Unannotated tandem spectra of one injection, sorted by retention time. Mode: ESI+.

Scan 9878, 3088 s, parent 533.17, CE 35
281.071   143; 320.852   529; 329.286   267; 368.283   280; 397.362   98;
442.457   238; 496.235   159; 497.307   912; 503.164   211; 513.608   156;
515.055   1000

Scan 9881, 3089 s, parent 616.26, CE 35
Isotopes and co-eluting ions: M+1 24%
436.277   207; 452.203   250; 454.297   1000; 470.427   94; 586.222   36;
588.509   36; 598.307   189

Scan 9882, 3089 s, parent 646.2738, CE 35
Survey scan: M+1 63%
452.284   553; 453.396   409; 466.332   68; 467.368   108; 470.252   338;
471.281   443; 484.267   554; 485.364   1000; 601.217   56; 629.043   169

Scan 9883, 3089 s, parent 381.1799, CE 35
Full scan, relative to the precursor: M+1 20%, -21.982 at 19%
146.914   44; 217.186   49; 218.185   49; 235.133   1000; 261.151   265;
363.278   117; 364.156   48

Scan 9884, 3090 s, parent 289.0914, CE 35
126.982   159; 148.818   72; 169.114   107; 173.171   72; 183.088   56;
189.221   85; 199.038   61; 207.184   123; 223.028   55; 227.078   190;
235.246   56; 243.204   143; 246.303   67; 253.104   207; 261.274   136;
270.304   110; 271.175   1000; 279.897   115

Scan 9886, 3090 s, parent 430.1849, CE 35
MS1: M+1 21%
143.937   129; 171.830   121; 190.007   1000; 411.349   63; 412.234   65

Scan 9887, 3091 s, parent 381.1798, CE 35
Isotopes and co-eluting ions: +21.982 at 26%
147.047   33; 217.233   47; 235.176   1000; 261.181   231; 362.291   40;
363.239   105

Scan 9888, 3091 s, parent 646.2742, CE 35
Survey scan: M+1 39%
452.294   462; 453.299   437; 466.303   142; 467.402   225; 470.249   248;
471.419   311; 484.309   580; 485.346   1000; 629.415   69

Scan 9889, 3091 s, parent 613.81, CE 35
242.224   568; 245.023   666; 289.318   247; 330.988   331; 414.268   424;
420.000   427; 434.514   591; 441.156   1000; 450.892   187; 461.353   217;
482.242   232; 524.446   150; 525.264   362; 539.283   301; 576.906   131;
595.537   301; 596.360   253

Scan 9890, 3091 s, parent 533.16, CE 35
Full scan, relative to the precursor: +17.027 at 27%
339.402   106; 371.215   164; 411.319   171; 421.417   196; 429.296   124;
442.513   246; 443.210   162; 461.393   86; 465.146   86; 471.858   349;
487.288   260; 497.259   174; 505.219   129; 506.095   111; 514.307   456;
515.360   1000; 516.392   118; 517.231   143

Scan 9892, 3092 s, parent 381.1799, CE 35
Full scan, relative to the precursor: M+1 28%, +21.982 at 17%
217.092   57; 218.219   94; 235.102   1000; 261.175   204; 363.290   83;
364.221   43

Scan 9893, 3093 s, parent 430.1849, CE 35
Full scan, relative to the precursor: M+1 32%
144.003   137; 171.910   77; 190.056   1000; 412.297   44

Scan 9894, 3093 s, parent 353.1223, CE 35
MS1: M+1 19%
160.997   567; 162.022   1000; 256.298   31; 307.064   34; 318.392   45;
335.172   139; 336.236   270; 337.245   94

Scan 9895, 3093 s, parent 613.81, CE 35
295.047   306; 303.219   387; 450.737   406; 467.359   276; 468.364   498;
476.033   338; 483.857   315; 487.449   275; 493.399   281; 495.262   338;
497.453   330; 498.430   441; 541.473   448; 553.911   393; 577.119   334;
578.358   330; 595.583   969; 596.535   1000

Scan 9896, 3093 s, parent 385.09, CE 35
239.237   37; 258.904   129; 264.901   56; 277.032   679; 283.058   42;
289.188   46; 294.977   760; 306.956   118; 322.339   48; 325.124   443;
326.199   35; 331.007   54; 336.978   39; 338.245   39; 339.078   38;
349.029   549; 367.237   1000; 375.698   58

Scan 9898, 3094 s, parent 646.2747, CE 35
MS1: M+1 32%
452.316   447; 466.380   128; 470.375   280; 484.293   1000

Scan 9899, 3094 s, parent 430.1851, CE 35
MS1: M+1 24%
143.959   261; 171.958   143; 190.022   1000; 412.272   31

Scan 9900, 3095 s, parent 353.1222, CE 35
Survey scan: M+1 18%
160.989   814; 162.004   1000; 308.333   30; 318.749   34; 335.417   128;
336.248   184

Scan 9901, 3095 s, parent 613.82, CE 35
411.477   255; 438.241   307; 450.298   248; 451.214   527; 478.966   248;
485.563   274; 523.546   685; 540.539   650; 544.567   245; 551.091   806;
553.772   242; 570.432   520; 578.194   354; 595.050   1000; 595.737   361;
598.068   388; 600.067   705; 604.464   646

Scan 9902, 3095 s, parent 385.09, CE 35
219.141   35; 240.893   60; 255.219   47; 277.010   380; 288.922   88;
294.993   625; 300.935   35; 312.783   35; 325.108   298; 331.237   44;
335.655   58; 349.001   381; 365.894   39; 367.125   1000

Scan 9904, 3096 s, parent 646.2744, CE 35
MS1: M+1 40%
452.333   423; 466.520   86; 470.221   255; 484.358   1000

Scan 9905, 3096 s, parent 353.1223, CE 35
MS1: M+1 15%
161.053   771; 162.099   1000; 228.200   38; 263.173   33; 265.245   84;
336.299   158; 337.394   49

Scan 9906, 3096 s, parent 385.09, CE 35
189.174   34; 237.130   38; 258.967   114; 264.256   33; 277.026   285;
289.103   55; 294.927   553; 306.982   66; 325.098   500; 330.970   45;
341.104   49; 348.882   312; 367.167   1000

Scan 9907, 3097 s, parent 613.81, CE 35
181.133   97; 347.247   158; 372.335   91; 389.083   109; 395.333   183;
450.424   286; 451.431   229; 452.375   358; 454.069   100; 458.960   126;
468.456   193; 514.349   164; 522.499   219; 536.340   290; 570.387   150;
590.763   134; 595.208   1000; 596.332   755

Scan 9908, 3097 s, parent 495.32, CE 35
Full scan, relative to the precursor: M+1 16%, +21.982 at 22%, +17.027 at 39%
171.183   122; 287.039   73; 297.371   206; 333.163   1000; 361.196   45;
369.240   51; 374.892   46; 391.331   64; 435.202   54; 437.173   102;
449.036   292; 450.212   109; 451.429   75; 459.258   175; 460.291   49;
466.725   128; 477.186   741; 478.214   46

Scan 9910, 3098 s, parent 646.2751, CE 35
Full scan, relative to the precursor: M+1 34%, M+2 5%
452.315   322; 466.395   125; 470.401   204; 484.283   1000

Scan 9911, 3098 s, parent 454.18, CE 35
239.997   36; 282.005   42; 392.284   52; 394.162   57; 408.302   35;
418.282   279; 424.115   58; 436.300   1000; 437.326   115

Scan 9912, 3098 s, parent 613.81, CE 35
275.323   201; 331.402   129; 367.777   163; 372.088   133; 395.297   485;
420.348   327; 437.406   186; 438.133   172; 439.505   196; 450.309   198;
452.126   1000; 468.334   551; 469.375   134; 578.430   167; 583.557   228;
585.436   174; 595.109   488; 596.295   462

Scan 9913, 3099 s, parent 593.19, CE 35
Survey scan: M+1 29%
447.128   1000; 502.459   30; 538.406   40; 574.166   94; 575.301   128

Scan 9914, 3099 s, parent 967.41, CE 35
465.556   81; 563.272   76; 752.463   76; 842.552   107; 866.343   251;
873.034   241; 889.578   293; 917.229   72; 946.924   1000; 949.371   337

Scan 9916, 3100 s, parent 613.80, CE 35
263.299   288; 289.192   242; 384.263   741; 402.464   544; 408.492   540;
420.348   399; 432.995   223; 434.179   507; 450.487   235; 451.295   539;
495.870   329; 559.437   581; 568.293   255; 579.113   295; 586.858   983;
591.144   904; 595.466   1000; 596.475   772

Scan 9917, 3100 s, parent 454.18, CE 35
392.448   51; 394.322   143; 408.213   60; 410.293   33; 418.260   182;
435.238   45; 436.262   1000; 437.276   53

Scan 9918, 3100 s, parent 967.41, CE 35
426.118   471; 499.507   513; 578.395   138; 625.035   332; 668.697   162;
673.801   231; 694.110   128; 701.956   416; 787.738   184; 795.305   251;
805.257   351; 834.089   510; 853.783   530; 877.885   401; 923.549   426;
939.556   586; 940.838   125; 949.518   1000

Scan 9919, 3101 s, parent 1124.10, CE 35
453.424   210; 664.730   167; 682.369   1000; 734.527   826; 766.729   322;
861.193   405; 947.220   643; 992.239   89

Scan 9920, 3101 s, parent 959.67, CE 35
304.191   251; 543.772   162; 549.125   147; 566.360   228; 606.292   185;
688.322   509; 697.650   634; 717.861   219; 727.379   193; 779.293   336;
797.253   853; 870.486   280; 886.816   362; 897.686   210; 910.776   506;
923.131   441; 929.218   1000; 941.559   820

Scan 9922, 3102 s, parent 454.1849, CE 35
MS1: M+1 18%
212.117   35; 240.181   46; 264.320   35; 363.994   69; 374.337   48;
392.320   52; 394.277   81; 408.342   33; 418.226   237; 436.193   1000;
437.178   55

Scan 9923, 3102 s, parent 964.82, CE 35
585.255   494; 719.310   613; 748.293   293; 791.382   954; 819.086   825;
860.603   1000; 907.948   361; 910.645   684; 911.884   982; 929.964   199;
934.388   142; 946.583   533

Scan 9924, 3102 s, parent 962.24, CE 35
610.853   188; 937.058   1000

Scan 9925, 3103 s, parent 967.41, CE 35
379.466   134; 680.443   500; 691.663   122; 760.913   339; 899.937   374;
903.181   312; 944.996   186; 948.755   552; 950.531   1000

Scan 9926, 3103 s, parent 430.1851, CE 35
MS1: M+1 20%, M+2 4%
143.988   196; 145.095   84; 190.037   1000; 191.027   467; 241.065   48;
383.290   65; 390.006   87; 413.235   275; 421.803   66

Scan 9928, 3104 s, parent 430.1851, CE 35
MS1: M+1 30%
143.924   137; 144.985   31; 171.922   88; 189.965   1000; 191.068   204;
412.288   40; 413.270   152

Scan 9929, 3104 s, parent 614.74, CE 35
331.355   193; 386.329   807; 397.395   238; 404.887   190; 421.316   157;
438.446   190; 450.280   859; 452.465   711; 453.443   288; 467.251   171;
468.406   1000; 508.139   344; 525.381   251; 569.697   229; 570.316   646;
587.369   343; 596.249   356; 597.524   411

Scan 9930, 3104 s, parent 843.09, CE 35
541.874   215; 556.561   944; 681.289   958; 793.983   1000; 799.434   995;
824.673   520

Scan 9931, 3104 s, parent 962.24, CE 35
306.207   69; 653.411   105; 777.297   210; 778.488   263; 782.366   141;
800.188   495; 815.469   196; 841.511   257; 842.257   81; 857.491   275;
907.095   234; 930.388   429; 937.951   250; 939.299   275; 940.235   1000;
943.818   153; 944.926   792

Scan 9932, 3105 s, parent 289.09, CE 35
127.012   328; 145.055   54; 162.965   59; 171.217   53; 199.055   174;
201.030   48; 207.206   41; 215.132   93; 217.048   61; 223.005   79;
224.986   100; 227.290   74; 242.989   95; 246.828   83; 252.996   217;
271.088   1000; 272.173   76; 280.233   42

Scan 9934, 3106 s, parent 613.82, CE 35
233.959   154; 372.283   283; 374.182   126; 381.380   123; 392.110   135;
394.965   191; 411.206   129; 420.362   409; 450.374   883; 452.483   275;
467.917   476; 471.447   240; 493.167   150; 547.136   218; 568.326   146;
570.433   156; 595.282   1000; 596.357   530

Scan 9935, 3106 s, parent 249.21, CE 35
114.889   177; 117.080   56; 130.915   111; 148.996   120; 158.933   179;
171.186   115; 173.030   1000; 201.048   69; 213.191   161; 216.764   101;
221.225   130; 231.157   529

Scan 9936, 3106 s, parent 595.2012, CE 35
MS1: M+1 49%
286.187   333; 352.835   302; 375.343   605; 379.390   779; 388.751   465;
397.307   673; 415.140   910; 433.233   388; 443.404   922; 449.301   774;
457.108   398; 474.864   553; 504.288   1000; 529.385   646; 535.551   731;
549.652   794; 551.712   516; 577.317   320

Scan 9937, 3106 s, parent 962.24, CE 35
379.093   103; 602.400   41; 621.862   140; 638.107   337; 728.820   108;
741.465   208; 750.807   574; 799.782   197; 813.712   177; 825.733   70;
835.564   187; 907.589   180; 917.532   98; 933.431   268; 944.193   1000

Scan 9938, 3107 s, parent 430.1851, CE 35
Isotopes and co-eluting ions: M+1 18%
144.020   109; 163.044   31; 172.008   80; 190.059   1000; 191.075   282;
234.097   46; 326.364   45; 341.061   75; 383.284   34; 401.369   44;
413.060   215; 413.873   38

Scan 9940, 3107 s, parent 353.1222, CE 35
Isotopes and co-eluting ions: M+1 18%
161.037   1000; 335.075   77

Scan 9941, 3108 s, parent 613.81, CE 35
353.232   164; 372.182   205; 403.214   185; 411.497   385; 437.274   162;
450.777   602; 451.412   1000; 463.675   122; 467.110   126; 469.300   232;
477.261   634; 515.499   186; 532.293   751; 536.740   226; 551.400   651;
553.289   499; 570.556   398; 595.381   521

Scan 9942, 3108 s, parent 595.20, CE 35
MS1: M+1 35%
317.029   107; 324.219   283; 329.199   360; 395.133   139; 397.235   213;
431.356   213; 432.512   147; 433.290   229; 448.863   93; 481.489   199;
498.538   123; 504.591   643; 505.486   152; 541.147   351; 549.562   1000;
550.714   390; 559.008   451; 578.471   183

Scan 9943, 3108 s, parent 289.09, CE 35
126.980   250; 135.139   55; 145.024   119; 185.036   49; 189.041   56;
198.988   95; 211.012   60; 217.164   48; 224.856   104; 233.293   69;
241.009   86; 243.213   266; 245.233   107; 247.082   52; 253.000   136;
261.206   103; 271.127   1000; 280.106   409

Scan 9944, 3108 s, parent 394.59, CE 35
172.052   54; 190.181   72; 223.137   65; 243.172   60; 246.855   33;
282.866   207; 286.105   76; 302.763   69; 321.310   36; 334.157   38;
341.048   38; 345.819   61; 348.083   61; 349.170   122; 351.392   70;
366.378   67; 376.326   1000; 377.356   787

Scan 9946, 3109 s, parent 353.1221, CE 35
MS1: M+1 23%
161.126   1000; 335.167   68

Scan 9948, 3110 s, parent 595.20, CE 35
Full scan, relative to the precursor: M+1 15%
336.334   229; 395.047   275; 430.662   133; 432.891   470; 448.391   307;
504.229   96; 507.317   114; 534.276   750; 541.390   403; 551.893   172;
559.244   429; 576.674   1000

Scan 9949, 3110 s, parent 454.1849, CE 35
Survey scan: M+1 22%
240.105   95; 374.213   66; 392.304   75; 394.270   192; 395.275   51;
418.154   89; 419.342   43; 436.237   1000; 437.242   428; 438.317   34

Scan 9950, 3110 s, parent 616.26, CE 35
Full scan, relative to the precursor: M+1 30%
421.295   35; 436.235   186; 454.358   1000; 469.257   37; 580.321   49;
598.150   89

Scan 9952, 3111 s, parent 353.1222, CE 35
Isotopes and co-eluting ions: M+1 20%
161.012   1000; 335.224   87

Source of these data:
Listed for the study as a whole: food metagenome, blank sample
Instrument: LTQ-FT (Thermo Fisher Scientific)
Sample: food: Honey; organism: food metagenome
Title: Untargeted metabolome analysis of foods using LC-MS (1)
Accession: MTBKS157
